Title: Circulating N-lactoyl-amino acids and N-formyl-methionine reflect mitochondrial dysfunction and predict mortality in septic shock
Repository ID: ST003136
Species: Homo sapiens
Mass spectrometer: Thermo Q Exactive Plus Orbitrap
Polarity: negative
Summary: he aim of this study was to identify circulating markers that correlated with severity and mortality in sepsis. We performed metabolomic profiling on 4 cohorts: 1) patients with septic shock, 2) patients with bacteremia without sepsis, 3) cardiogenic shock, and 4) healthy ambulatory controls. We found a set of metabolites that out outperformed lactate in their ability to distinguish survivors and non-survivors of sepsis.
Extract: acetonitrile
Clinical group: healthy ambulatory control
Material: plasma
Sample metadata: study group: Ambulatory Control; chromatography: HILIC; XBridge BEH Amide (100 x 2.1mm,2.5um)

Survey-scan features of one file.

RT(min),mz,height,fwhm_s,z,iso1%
5.82,698.024,1.8e5,15,-,-
5.82,337.060,1.8e5,9,-,-
5.82,469.364,1.5e5,11,-,-
5.82,82.114,1.5e5,21,-,-
5.84,791.982,5.5e5,14,-,-
5.84,469.064,4.7e5,31,-,-
5.84,768.021,4.6e5,14,2,55
5.84,468.995,4.5e5,30,-,-
5.84,862.003,4.4e5,13,-,-
5.84,739.502,4.3e5,13,-,-
5.84,838.043,3.5e5,13,-,-
5.84,850.023,2.9e5,10,-,-
5.84,113.993,2.7e5,36,-,-
5.84,741.006,2.6e5,7,-,-
5.84,686.018,2.5e5,16,-,-
5.84,96.759,2.4e5,32,-,-
5.84,73.002,2.3e5,20,-,-
5.84,280.979,2.1e5,15,-,-
5.84,70.451,1.2e5,7,-,-
5.86,305.047,5.2e5,33,-,-
5.86,117.019,5.1e5,5,-,-
5.86,121.045,4.9e5,5,-,-
5.86,809.023,4.1e5,11,2,64
5.86,97.041,4.0e5,60,-,-
5.86,305.052,3.2e5,16,-,-
5.86,374.015,2.0e5,31,-,-
5.86,821.505,1.9e5,16,-,-
5.86,862.505,1.8e5,13,-,-
5.86,354.017,1.8e5,32,-,-
5.88,304.848,5.6e5,16,-,-
5.88,222.911,4.4e5,21,-,-
5.88,386.776,3.4e5,21,-,-
5.88,833.485,3.3e5,15,-,-
5.88,619.020,3.1e5,31,-,-
5.88,701.022,2.8e5,8,-,-
5.88,986.012,2.5e5,11,-,-
5.88,874.486,1.8e5,11,-,-
5.88,331.000,1.8e5,9,-,-
5.88,109.986,1.4e5,11,-,-
5.90,495.056,7.1e5,7,-,-
5.90,210.050,6.2e5,7,-,-
5.90,801.087,5.7e5,5,-,-
5.90,743.045,3.9e5,7,-,-
5.90,144.025,3.4e5,34,-,-
5.90,883.090,2.9e5,5,-,-
5.90,395.116,2.6e5,5,-,-
5.90,362.982,2.4e5,28,-,-
5.90,799.047,2.3e5,18,-,-
5.90,511.026,2.0e5,32,-,-
5.90,579.039,1.9e5,5,-,-
5.92,577.059,5.3e5,7,-,-
5.92,825.047,4.2e5,6,-,-
5.92,661.042,4.1e5,6,-,-
5.92,228.062,3.3e5,6,-,-
5.92,118.969,2.8e5,37,-,-
5.92,109.041,2.1e5,13,-,-
5.92,932.026,2.0e5,17,2,60
5.92,292.011,1.9e5,33,-,-
5.92,305.083,1.6e5,16,-,-
5.92,125.036,1.5e5,5,-,-
5.94,340.051,4.4e5,7,-,-
5.94,400.072,3.0e5,8,-,-
5.94,468.693,1.5e5,14,-,-
5.94,304.963,1.4e5,14,-,-
5.94,374.005,1.2e5,11,-,-
5.95,140.993,6.8e5,23,-,-
5.95,318.069,5.4e5,8,-,-
5.95,141.003,5.3e5,22,-,-
5.95,258.047,4.9e5,9,-,-
5.95,880.048,4.5e5,16,1,27
5.95,176.044,3.0e5,7,-,-
5.95,962.050,2.4e5,15,-,-
5.95,616.019,2.1e5,31,-,-
5.95,422.054,2.1e5,10,-,-
5.97,350.045,5.6e5,7,-,-
5.97,268.042,4.2e5,7,-,-
5.97,211.030,3.6e5,9,-,-
5.97,751.482,3.4e5,16,-,-
5.97,920.046,3.0e5,20,-,-
5.97,375.037,1.7e5,5,-,-
5.97,482.074,1.5e5,11,-,-
5.97,124.999,1.5e5,22,-,-
5.97,195.051,1.4e5,17,-,-
5.97,564.077,1.0e5,7,-,-
5.99,432.048,5.1e5,7,-,-
5.99,599.064,3.8e5,8,-,-
5.99,223.128,3.4e5,21,-,-
5.99,377.055,3.3e5,11,-,-
5.99,172.033,2.5e5,6,-,-
5.99,514.051,2.4e5,9,-,-
5.99,681.067,2.1e5,7,-,-
6.01,295.052,3.9e5,10,-,-
6.01,140.009,1.5e5,14,-,-
6.01,112.986,1.4e5,22,-,-
6.01,111.020,1.1e5,10,-,-
6.03,113.036,2.8e5,8,-,-
6.05,305.196,4.0e5,23,-,-
6.05,319.052,3.5e5,5,-,-
6.05,401.055,2.5e5,6,-,-
6.05,126.017,1.3e5,10,-,-
6.07,114.020,1.8e5,567,-,-
6.07,122.025,1.4e5,8,-,-
6.07,444.985,1.2e5,18,-,-
6.09,141.041,3.8e5,17,-,-
6.09,84.991,1.1e5,13,-,-
6.09,91.030,1.1e5,11,-,-
6.11,250.031,6.0e5,5,-,-
6.11,420.098,5.8e5,6,-,-
6.11,168.028,5.4e5,7,-,-
6.11,502.101,4.8e5,5,-,-
6.11,168.078,4.4e5,6,-,-
6.11,313.135,4.1e5,5,-,-
6.11,250.081,3.6e5,6,-,-
6.11,461.149,3.5e5,5,-,-
6.11,228.049,3.4e5,5,-,-
6.11,332.035,3.4e5,5,-,-
6.11,584.104,1.8e5,5,-,-
6.11,565.969,1.7e5,20,-,-
6.11,113.024,1.3e5,14,-,-
6.13,950.927,2.5e5,11,-,-
6.13,140.971,1.8e5,34,-,-
6.13,116.072,1.6e5,9,-,-
6.13,700.954,1.4e5,8,-,-
6.15,595.491,1.7e5,13,-,-
6.17,304.845,4.7e5,14,-,-
6.17,222.909,4.4e5,14,-,-
6.17,166.994,2.0e5,13,-,-
6.17,979.947,1.6e5,18,-,-
6.18,798.045,6.4e5,7,-,-
6.18,647.972,5.3e5,8,-,-
6.18,688.974,4.6e5,9,-,-
6.18,721.959,4.1e5,10,-,-
6.18,472.037,2.7e5,31,-,-
6.18,838.043,2.7e5,7,-,-
6.18,856.944,2.3e5,17,-,-
6.18,955.987,2.2e5,7,-,-
6.18,722.461,1.5e5,14,-,-
6.18,215.010,1.3e5,30,-,-
6.18,691.194,1.3e5,6,-,-
6.20,717.044,4.7e5,9,-,-
6.20,81.991,3.7e5,20,-,-
6.20,768.021,3.6e5,7,-,-
6.20,850.023,3.5e5,6,-,-
6.20,944.005,3.4e5,7,-,-
6.20,79.451,3.3e5,7,-,-
6.20,884.956,3.0e5,9,-,-
6.20,673.028,3.0e5,8,-,-
6.20,676.992,1.9e5,17,-,-
6.20,774.941,1.9e5,13,-,-
6.20,804.464,1.8e5,18,-,-
6.20,331.000,1.8e5,13,-,-
6.20,701.023,1.7e5,5,-,-
6.20,272.012,1.3e5,11,-,-
6.22,832.984,7.0e5,9,-,-
6.22,657.498,7.0e5,7,-,-
6.22,304.850,5.5e5,5,-,-
6.22,223.131,4.3e5,10,-,-
6.22,739.501,3.1e5,8,-,-
6.22,897.946,2.7e5,11,-,-
6.22,96.009,2.5e5,87,-,-
6.22,914.985,2.4e5,9,2,79
6.22,966.959,2.1e5,11,-,-
6.22,126.006,1.7e5,21,-,-
6.22,720.950,1.6e5,9,-,-
6.22,770.977,1.5e5,22,-,-
6.22,886.467,1.5e5,16,-,-
6.22,117.259,1.3e5,10,-,-
6.24,70.340,6.9e5,9,-,-
6.24,778.992,6.9e5,9,-,-
6.24,305.201,5.6e5,11,-,-
6.24,803.962,5.4e5,10,-,-
6.24,698.500,4.6e5,8,-,-
6.24,860.995,4.5e5,9,1,78
6.24,635.992,4.4e5,5,2,47
6.24,727.019,4.0e5,9,-,-
6.24,885.964,4.0e5,5,-,-
6.24,792.483,3.9e5,6,-,-
6.24,387.277,3.8e5,9,-,-
6.24,575.495,3.8e5,9,-,-
6.24,751.482,3.8e5,9,-,-
6.24,809.022,3.6e5,5,-,-
6.24,594.990,3.5e5,10,-,-
6.24,729.975,3.3e5,16,-,-
6.24,598.955,3.3e5,20,-,-
6.24,223.035,3.2e5,8,-,-
6.24,821.504,3.0e5,5,-,-
6.24,553.014,2.5e5,32,-,-
6.24,73.002,2.3e5,9,-,-
6.24,815.943,2.3e5,13,-,-
6.24,278.986,1.7e5,7,-,-
6.24,681.460,1.5e5,9,-,-
6.26,639.956,4.1e5,7,-,-
6.26,545.973,3.4e5,17,-,-
6.26,606.971,3.2e5,18,-,-
6.26,802.953,2.9e5,9,-,-
6.26,741.955,2.6e5,7,-,-
6.26,868.924,2.0e5,15,-,-
6.26,108.007,2.0e5,21,-,-
6.26,328.000,1.5e5,6,-,-
6.26,126.017,1.4e5,14,-,-
6.28,450.980,5.4e5,24,-,-
6.28,368.977,5.2e5,16,-,-
6.28,401.130,2.0e5,3,-,-
6.30,87.009,6.9e5,5,-,-
6.30,174.088,5.9e5,5,-,-
6.30,663.047,5.8e5,3,1,36
6.30,119.035,5.3e5,541,-,-
6.30,286.974,4.7e5,14,-,-
6.30,769.011,3.1e5,3,-,-
6.30,113.025,2.3e5,5,-,-
6.30,74.025,2.0e5,17,-,-
6.30,136.052,1.8e5,3,-,-
6.30,116.072,1.7e5,25,-,-
6.30,71.014,1.6e5,23,-,-
6.30,227.005,1.5e5,5,-,-
6.30,74.025,1.5e5,24,-,-
6.30,516.952,1.5e5,3,-,-
6.30,221.067,1.1e5,5,-,-
6.32,132.030,3.0e5,19,-,-
6.32,687.009,2.9e5,5,-,-
6.32,621.036,2.8e5,5,-,-
6.32,117.017,2.3e5,10,-,-
6.32,164.012,1.8e5,11,-,-
6.32,164.978,1.6e5,13,-,-
6.32,357.030,1.5e5,5,-,-
6.32,131.035,1.4e5,11,-,-
6.32,283.264,1.4e5,4,-,-
6.32,115.076,1.3e5,321,-,-
6.32,102.020,1.2e5,7,-,-
6.32,253.032,1.0e5,5,-,-
6.32,228.024,7.9e4,5,-,-
6.34,649.095,7.2e5,5,-,-
6.34,627.113,6.7e5,4,1,46
6.34,671.077,5.4e5,5,1,41
6.34,693.059,4.8e5,5,1,50
6.34,146.046,3.2e5,7,-,-
6.34,651.094,2.7e5,5,-,-
6.34,147.030,2.5e5,10,-,-
6.34,431.023,2.0e5,6,-,-
6.34,351.009,2.0e5,7,-,-
6.34,201.026,1.9e5,8,-,-
6.34,173.057,1.7e5,6,-,-
6.34,342.000,1.6e5,5,-,-
6.34,733.052,1.6e5,5,-,-
6.34,293.176,1.3e5,8,-,-
6.34,268.086,1.2e5,5,-,-
6.34,78.265,1.1e5,5,-,-
6.34,212.066,1.1e5,5,-,-
6.34,103.004,8.5e4,15,-,-
6.34,247.094,8.2e4,6,-,-
6.34,227.087,7.0e4,21,-,-
6.34,134.048,6.2e4,21,-,-
6.34,171.139,5.6e4,21,-,-
6.34,154.012,5.5e4,8,-,-
6.34,174.041,4.9e4,6,-,-
6.34,135.045,3.6e4,21,-,-
6.34,186.077,3.5e4,10,-,-
6.36,129.019,4.9e5,6,-,-
6.36,115.004,2.5e5,8,-,-
6.36,261.073,1.1e5,6,-,-
6.36,96.970,9.1e4,15,-,-
6.36,152.046,7.2e4,8,-,-
6.36,94.030,7.0e4,13,-,-
6.36,433.012,5.1e4,6,-,-
6.36,145.014,5.0e4,7,-,-
6.36,376.119,4.2e4,5,-,-
6.36,92.044,4.1e4,17,-,-
6.38,389.126,4.3e5,10,-,-
6.38,391.123,8.9e4,10,-,-
6.38,388.123,6.1e4,7,-,-
6.38,144.066,3.9e4,12,-,-
6.38,562.995,3.4e4,5,-,-
6.40,100.986,6.7e5,17,-,-
6.40,135.030,6.3e5,10,-,-
6.40,112.937,5.1e5,5,-,-
6.40,191.056,3.7e5,13,-,-
6.40,91.030,1.9e5,10,-,-
6.40,396.115,1.0e5,5,-,-
6.40,109.041,9.5e4,22,-,-
6.40,130.087,6.2e4,21,-,-
6.40,157.994,4.5e4,20,-,-
6.40,127.948,3.9e4,5,-,-
6.40,102.056,3.7e4,17,-,-
6.40,115.015,3.2e4,18,-,-
6.42,155.046,9.8e4,12,-,-
6.42,126.031,4.3e4,18,-,-
6.42,507.216,3.6e4,7,-,-
6.42,228.932,3.4e4,11,-,-
6.42,122.968,2.9e4,9,-,-
6.44,233.078,5.7e5,9,1,10
6.44,215.068,4.9e5,9,1,10
6.44,204.971,4.2e5,16,-,-
6.44,508.219,2.2e5,9,-,-
6.44,255.060,1.8e5,7,-,-
6.44,352.946,1.5e5,13,-,-
6.44,255.048,1.4e5,7,-,-
6.44,138.020,1.3e5,29,-,-
6.44,335.139,9.7e4,9,-,-
6.44,182.989,8.9e4,12,-,-
6.44,126.905,8.6e4,23,-,-
6.44,277.042,7.5e4,6,-,-
6.44,178.072,7.3e4,11,-,-
6.44,474.941,6.5e4,9,-,-
6.44,499.219,6.0e4,11,-,-
6.44,105.047,4.6e4,18,-,-
6.44,359.045,3.4e4,5,-,-
6.44,614.986,3.3e4,5,-,-
6.44,540.913,3.1e4,5,-,-
6.44,135.971,2.9e4,14,-,-
6.46,172.958,6.7e5,9,-,-
6.46,353.149,6.4e5,16,-,-
6.46,185.076,6.2e5,11,-,-
6.46,416.145,5.4e5,7,-,-
6.46,105.038,3.1e5,21,-,-
6.46,229.094,2.4e5,15,-,-
6.46,285.990,1.4e5,9,-,-
6.46,270.943,1.2e5,12,-,-
6.46,196.994,1.0e5,7,-,-
6.46,262.955,9.6e4,13,-,-
6.46,435.153,9.4e4,9,-,-
6.46,352.146,8.0e4,15,-,-
6.46,146.966,7.4e4,7,-,-
6.46,415.142,7.0e4,10,-,-
6.46,392.938,6.8e4,11,-,-
6.46,310.935,6.5e4,10,-,-
6.46,188.939,5.7e4,9,-,-
6.46,302.948,5.0e4,7,-,-
6.46,171.041,4.9e4,10,-,-
6.46,458.910,4.3e4,7,-,-
6.46,426.961,3.7e4,6,-,-
6.46,184.073,3.6e4,7,-,-
6.46,384.951,3.6e4,7,-,-
6.46,112.015,3.2e4,7,-,-
6.46,311.097,2.9e4,6,-,-
6.48,88.988,6.5e4,11,-,-
6.48,220.945,6.1e4,14,-,-
6.48,165.005,6.0e4,12,-,-
6.48,344.958,5.6e4,11,-,-
6.48,232.979,4.9e4,6,-,-
6.48,174.955,4.9e4,7,-,-
6.48,117.056,3.7e4,18,-,-
6.50,344.006,2.4e5,9,-,-
6.50,166.014,1.3e5,6,-,-
6.50,365.988,4.0e4,5,-,-
6.50,77.016,3.4e4,15,-,-
6.52,190.036,6.7e5,7,-,-
6.52,274.105,6.6e5,6,1,11
6.52,240.938,2.5e5,9,-,-
6.52,342.998,2.1e5,6,-,-
6.52,79.957,1.6e5,7,-,-
6.52,322.941,1.5e5,9,-,-
6.52,318.020,1.3e5,10,-,-
6.52,298.034,1.0e5,10,-,-
6.52,119.976,5.5e4,9,-,-
6.52,114.980,5.1e4,17,-,-
6.52,132.020,5.0e4,17,-,-
6.52,454.984,4.3e4,7,-,-
6.52,158.935,4.1e4,7,-,-
6.54,178.963,6.4e5,6,-,-
6.54,456.809,3.3e5,5,-,-
6.54,218.905,2.9e5,5,-,-
6.54,342.877,2.5e5,7,-,-
6.54,411.020,1.3e5,6,1,31
6.54,120.938,1.2e5,7,-,-
6.54,451.117,1.2e5,5,-,-
6.54,500.771,1.2e5,5,-,-
6.54,114.933,7.7e4,9,-,-
6.54,136.953,7.5e4,7,-,-
6.54,433.002,6.9e4,7,-,-
6.54,202.941,6.2e4,7,-,-
6.54,262.869,5.5e4,5,-,-
6.54,95.952,5.1e4,7,-,-
6.54,642.706,4.3e4,5,-,-
6.54,122.976,3.6e4,9,-,-
6.56,238.892,7.1e5,6,-,-
6.56,260.873,5.9e5,7,-,-
6.56,336.859,5.7e5,5,-,-
6.56,88.988,4.8e5,6,-,-
6.56,358.841,2.8e5,6,-,-
6.56,230.031,2.5e5,7,-,-
6.56,402.805,2.4e5,6,-,-
6.56,380.823,2.1e5,6,-,-
6.56,478.790,1.8e5,5,-,-
6.56,232.883,1.3e5,5,-,-
6.56,331.839,1.1e5,5,-,-
6.56,522.754,1.1e5,5,-,-
6.56,134.916,1.0e5,7,-,-
6.56,484.808,9.8e4,6,-,-
6.56,394.005,9.3e4,5,-,-
6.56,142.051,8.8e4,7,-,-
6.56,338.855,7.9e4,5,-,-
6.56,276.847,7.8e4,7,-,-
6.56,312.823,7.5e4,21,-,-
6.56,240.887,7.4e4,5,-,-
6.56,180.943,6.6e4,7,-,-
6.56,254.866,6.1e4,5,-,-
6.56,418.779,6.0e4,5,-,-
6.56,106.041,5.3e4,20,-,-
6.56,102.038,5.1e4,22,-,-
6.56,396.797,5.1e4,5,-,-
